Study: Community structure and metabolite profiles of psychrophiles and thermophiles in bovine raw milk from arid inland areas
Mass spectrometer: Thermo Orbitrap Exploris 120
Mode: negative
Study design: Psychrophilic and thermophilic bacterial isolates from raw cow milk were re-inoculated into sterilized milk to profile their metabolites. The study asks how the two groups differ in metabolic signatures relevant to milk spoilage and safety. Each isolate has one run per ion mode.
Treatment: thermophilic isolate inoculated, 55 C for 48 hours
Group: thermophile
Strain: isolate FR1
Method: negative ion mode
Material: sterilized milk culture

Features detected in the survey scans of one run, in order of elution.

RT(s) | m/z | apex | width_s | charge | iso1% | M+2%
118 | 101.0248 | 9.9e4 | 7 | - | - | -
119 | 271.1673 | 6.1e4 | 4 | - | - | -
120 | 101.0248 | 9.5e4 | 3 | - | - | -
120 | 129.0562 | 8.4e4 | 15 | - | - | -
121 | 272.9599 | 1.1e5 | 102 | 1 | 28 | -
121 | 159.9795 | 7.6e4 | 151 | - | - | -
121 | 386.9403 | 3.7e4 | 60 | - | - | -
122 | 244.9649 | 3.5e4 | 95 | 1 | 29 | 35
123 | 160.9766 | 9.8e4 | 139 | - | - | -
124 | 229.1453 | 2.7e4 | 6 | - | - | -
125 | 122.0252 | 4.5e4 | 5 | 1 | 12 | -
126 | 322.9424 | 2.4e4 | 69 | - | - | -
126 | 111.0204 | 5.1e4 | 4 | - | - | -
128 | 101.0248 | 9.8e4 | 8 | - | - | -
129 | 236.0936 | 3.8e4 | 6 | 1 | 14 | -
131 | 101.0248 | 9.7e4 | 3 | - | - | -
132 | 111.0204 | 5.4e4 | 15 | - | - | -
132 | 274.9570 | 3.3e4 | 81 | - | - | -
132 | 122.0252 | 4.2e4 | 11 | - | - | -
134 | 101.0248 | 9.9e4 | 3 | - | - | -
135 | 315.0219 | 3.2e4 | 139 | - | - | -
136 | 129.0562 | 7.9e4 | 10 | - | - | -
138 | 315.0017 | 2.7e4 | 9 | - | - | -
138 | 130.9841 | 9.1e4 | 136 | - | - | -
140 | 101.0248 | 9.2e4 | 2 | - | - | -
141 | 112.9866 | 4.7e4 | 2 | - | - | -
141 | 122.0252 | 4.3e4 | 26 | - | - | -
141 | 101.0248 | 9.8e4 | 3 | - | - | -
141 | 173.1188 | 2.6e4 | 8 | - | - | -
142 | 129.0561 | 7.7e4 | 6 | - | - | -
144 | 114.9345 | 4.7e4 | 40 | - | - | -
145 | 118.9273 | 2.9e4 | 78 | - | - | -
145 | 129.0562 | 8.1e4 | 31 | - | - | -
145 | 111.0204 | 5.3e4 | 20 | - | - | -
145 | 101.0248 | 9.2e4 | 6 | - | - | -
149 | 130.0878 | 5.7e4 | 23 | 1 | 10 | -
149 | 112.9867 | 4.8e4 | 2 | - | - | -
150 | 101.0249 | 9.9e4 | 2 | - | - | -
152 | 402.9179 | 6.6e4 | 123 | - | - | -
154 | 130.0878 | 5.0e4 | 2 | - | - | -
159 | 130.0878 | 5.2e4 | 5 | 1 | 8 | -
160 | 130.0878 | 5.2e4 | 6 | - | - | -
160 | 116.0721 | 3.4e4 | 52 | - | - | -
163 | 471.2463 | 5.0e4 | 9 | 1 | 25 | -
164 | 111.0204 | 5.1e4 | 5 | - | - | -
165 | 122.0251 | 3.8e4 | 1 | - | - | -
166 | 101.0248 | 8.6e4 | 5 | - | - | -
166 | 112.9866 | 4.6e4 | 1 | - | - | -
167 | 130.0878 | 5.4e4 | 6 | - | - | -
167 | 111.0204 | 5.1e4 | 5 | - | - | -
169 | 101.0248 | 8.8e4 | 3 | - | - | -
171 | 101.0248 | 8.6e4 | 2 | - | - | -
172 | 101.0248 | 8.4e4 | 1 | - | - | -
172 | 130.0878 | 5.2e4 | 4 | - | - | -
173 | 111.0204 | 5.0e4 | 5 | - | - | -
173 | 289.9388 | 3.0e4 | 114 | - | - | -
176 | 130.0878 | 5.6e4 | 3 | - | - | -
176 | 101.0248 | 9.0e4 | 4 | - | - | -
178 | 122.0252 | 4.2e4 | 23 | - | - | -
180 | 129.0562 | 7.5e4 | 6 | - | - | -
181 | 111.0204 | 4.9e4 | 9 | - | - | -
183 | 175.9600 | 2.6e4 | 86 | - | - | -
185 | 418.8955 | 5.8e4 | 77 | 1 | 26 | -
185 | 129.0561 | 8.5e4 | 22 | - | - | -
187 | 111.0204 | 4.5e4 | 4 | - | - | -
189 | 288.9374 | 1.6e5 | 132 | - | - | -
189 | 101.0248 | 8.9e4 | 7 | - | - | -
189 | 130.0878 | 5.3e4 | 5 | - | - | -
192 | 304.9150 | 7.7e4 | 78 | 1 | 8 | -
192 | 290.9344 | 2.6e4 | 121 | - | - | -
193 | 130.0877 | 4.6e4 | 1 | - | - | -
195 | 182.0464 | 8.9e4 | 26 | - | - | -
195 | 645.3363 | 4.1e4 | 5 | 1 | 36 | 13
195 | 211.0617 | 3.0e4 | 6 | - | - | -
195 | 301.0000 | 2.5e4 | 16 | - | - | -
196 | 111.0204 | 5.1e4 | 9 | - | - | -
196 | 101.0248 | 9.6e4 | 5 | - | - | -
196 | 130.0885 | 4.7e4 | 3 | - | - | -
196 | 122.0251 | 4.1e4 | 9 | 1 | 9 | -
197 | 187.1345 | 2.3e5 | 5 | 1 | 12 | -
197 | 285.9967 | 2.6e5 | 4 | 2 | 28 | -
197 | 340.9804 | 3.1e4 | 6 | - | - | -
197 | 176.9944 | 2.5e4 | 5 | - | - | -
198 | 190.3287 | 4.6e4 | 4 | - | - | -
198 | 286.9943 | 3.9e4 | 4 | 2 | 28 | -
201 | 101.0248 | 9.7e4 | 3 | - | - | -
201 | 111.0204 | 4.7e4 | 3 | - | - | -
201 | 185.0283 | 8.8e4 | 8 | 1 | 10 | -
201 | 213.9644 | 6.9e4 | 5 | 1 | 8 | 9
202 | 101.0248 | 9.0e4 | 3 | - | - | -
203 | 143.9161 | 1.7e5 | 121 | - | - | -
204 | 129.0562 | 8.1e4 | 9 | - | - | -
204 | 111.0204 | 5.1e4 | 7 | - | - | -
204 | 280.0149 | 7.6e4 | 3 | 2 | 26 | -
205 | 515.2727 | 1.2e5 | 3 | 1 | 26 | 7
206 | 689.3628 | 6.7e4 | 2 | 1 | 36 | 12
206 | 285.9968 | 5.0e4 | 2 | 2 | 37 | -
207 | 130.0878 | 5.7e4 | 12 | - | - | -
207 | 307.0868 | 3.8e4 | 3 | 1 | 13 | -
207 | 390.0250 | 3.3e4 | 5 | 2 | 44 | -
208 | 286.0150 | 6.5e4 | 4 | 2 | 35 | -
209 | 416.0045 | 4.0e4 | 3 | 2 | 40 | -
209 | 229.1453 | 5.5e4 | 4 | 1 | 17 | -
209 | 130.0878 | 5.2e4 | 1 | - | - | -
210 | 280.0150 | 1.0e5 | 3 | 2 | 29 | -
210 | 499.2777 | 3.2e4 | 3 | 1 | 25 | -
211 | 733.3895 | 4.4e4 | 2 | 1 | 37 | -
211 | 101.0248 | 8.7e4 | 6 | - | - | -
213 | 559.2993 | 9.6e4 | 3 | 1 | 31 | 8
213 | 307.0868 | 6.7e4 | 5 | 1 | 16 | -
213 | 537.2242 | 2.8e4 | 3 | 1 | 24 | -
214 | 129.0561 | 8.3e4 | 2 | - | - | -
214 | 416.0044 | 6.0e4 | 2 | 2 | 52 | -
214 | 777.4152 | 2.9e4 | 2 | 1 | 40 | -
215 | 185.0283 | 2.0e5 | 3 | 1 | 9 | 6
215 | 183.0053 | 3.5e4 | 3 | - | - | -
215 | 329.0170 | 3.4e4 | 3 | - | - | -
216 | 130.0878 | 5.5e4 | 8 | - | - | -
216 | 543.3043 | 2.9e4 | 2 | 1 | 23 | -
216 | 101.0248 | 9.0e4 | 4 | - | - | -
216 | 275.1298 | 3.9e4 | 4 | - | - | -
216 | 192.9294 | 3.0e4 | 71 | - | - | -
217 | 296.0720 | 4.7e4 | 3 | 1 | 12 | -
217 | 287.0227 | 8.4e4 | 4 | 2 | 31 | -
217 | 603.3257 | 5.9e4 | 3 | 1 | 36 | -
218 | 299.0971 | 5.4e4 | 3 | 1 | 19 | -
218 | 117.9291 | 1.2e5 | 43 | - | - | -
219 | 177.9036 | 3.3e4 | 63 | - | - | -
219 | 143.9161 | 2.1e5 | 8 | - | - | -
220 | 380.9782 | 1.2e5 | 2 | 1 | 16 | 13
220 | 129.0198 | 2.9e4 | 89 | - | - | -
220 | 306.9383 | 1.4e5 | 2 | 1 | 19 | -
220 | 100.9340 | 5.3e4 | 20 | - | - | -
220 | 216.8543 | 9.9e4 | 10 | - | - | -
220 | 320.9933 | 9.2e4 | 2 | 1 | 25 | 25
220 | 336.9709 | 8.1e4 | 2 | - | - | -
220 | 450.9514 | 5.4e4 | 2 | 1 | 27 | -
220 | 647.3520 | 4.1e4 | 2 | - | - | -
220 | 437.0142 | 3.0e4 | 2 | - | - | -
220 | 217.8545 | 2.6e4 | 6 | - | - | -
221 | 338.2459 | 2.8e5 | 2 | 1 | 18 | -
221 | 401.2414 | 1.9e5 | 2 | 1 | 22 | -
221 | 272.9715 | 9.6e4 | 8 | 1 | 12 | -
221 | 114.9345 | 5.5e4 | 47 | - | - | -
221 | 319.1230 | 5.1e4 | 3 | - | - | -
221 | 437.0923 | 3.5e4 | 2 | - | - | -
221 | 454.1872 | 2.5e4 | 3 | - | - | -
221 | 536.2816 | 1.8e5 | 2 | 1 | 27 | -
221 | 328.9803 | 3.3e4 | 1 | - | - | -
221 | 123.9024 | 2.9e4 | 5 | - | - | -
222 | 316.8911 | 8.8e4 | 18 | - | - | -
222 | 129.0561 | 1.2e5 | 8 | - | - | -
222 | 294.8319 | 6.5e4 | 3 | - | - | -
222 | 354.9960 | 3.2e4 | 1 | - | - | -
222 | 213.1138 | 2.6e4 | 2 | - | - | -
222 | 101.0248 | 1.4e5 | 4 | - | - | -
222 | 507.0349 | 1.2e5 | 1 | - | - | -
222 | 491.0576 | 6.8e4 | 1 | - | - | -
222 | 185.0824 | 6.5e4 | 3 | - | - | -
222 | 128.0357 | 4.5e4 | 63 | - | - | -
223 | 694.3000 | 2.5e5 | 4 | - | - | -
223 | 227.1292 | 2.2e5 | 3 | - | - | -
224 | 665.2735 | 2.6e5 | 4 | - | - | -
225 | 967.2674 | 2.5e5 | 4 | - | - | -
225 | 657.1599 | 2.6e5 | 4 | - | - | -
226 | 187.0617 | 8.9e4 | 3 | - | - | -
226 | 129.0561 | 1.3e5 | 4 | - | - | -
226 | 294.8320 | 1.5e5 | 3 | 1 | 29 | -
226 | 130.9840 | 7.7e4 | 24 | - | - | -
226 | 546.2658 | 5.6e4 | 1 | - | - | -
226 | 502.9632 | 5.6e4 | 1 | - | - | -
227 | 143.9160 | 2.3e5 | 3 | - | - | -
227 | 336.9710 | 1.4e5 | 2 | - | - | -
227 | 464.1142 | 5.1e4 | 1 | - | - | -
227 | 321.9956 | 5.0e4 | 1 | - | - | -
227 | 165.0560 | 3.0e4 | 1 | - | - | -
227 | 320.9935 | 1.3e5 | 2 | - | - | -
227 | 495.0650 | 8.0e4 | 1 | - | - | -
227 | 483.0079 | 4.3e4 | 1 | - | - | -
227 | 498.9851 | 4.3e4 | 1 | - | - | -
227 | 131.0354 | 3.8e4 | 12 | - | - | -
227 | 380.9782 | 2.0e5 | 2 | 1 | 19 | -
227 | 146.9616 | 7.3e4 | 81 | - | - | -
227 | 111.0204 | 6.4e4 | 12 | - | - | -
227 | 239.8720 | 4.1e4 | 5 | - | - | -
227 | 213.0262 | 4.0e4 | 15 | - | - | -
227 | 315.8945 | 3.7e4 | 9 | - | - | -
227 | 466.9292 | 2.9e4 | 1 | - | - | -
228 | 273.8919 | 7.5e4 | 11 | - | - | -
228 | 236.8710 | 2.8e4 | 11 | - | - | -
229 | 213.0126 | 1.0e5 | 6 | 2 | 24 | -
230 | 114.9344 | 6.3e4 | 12 | - | - | -
230 | 143.9160 | 2.0e5 | 7 | 1 | 3 | -
230 | 342.0595 | 5.4e4 | 2 | - | - | -
230 | 402.9176 | 4.1e4 | 11 | - | - | -
231 | 121.0299 | 8.1e4 | 5 | - | - | -
231 | 294.9749 | 4.1e4 | 2 | - | - | -
231 | 253.1453 | 2.7e4 | 3 | - | - | -
231 | 225.0809 | 2.6e4 | 2 | - | - | -
231 | 199.0439 | 1.8e5 | 3 | 1 | 10 | -
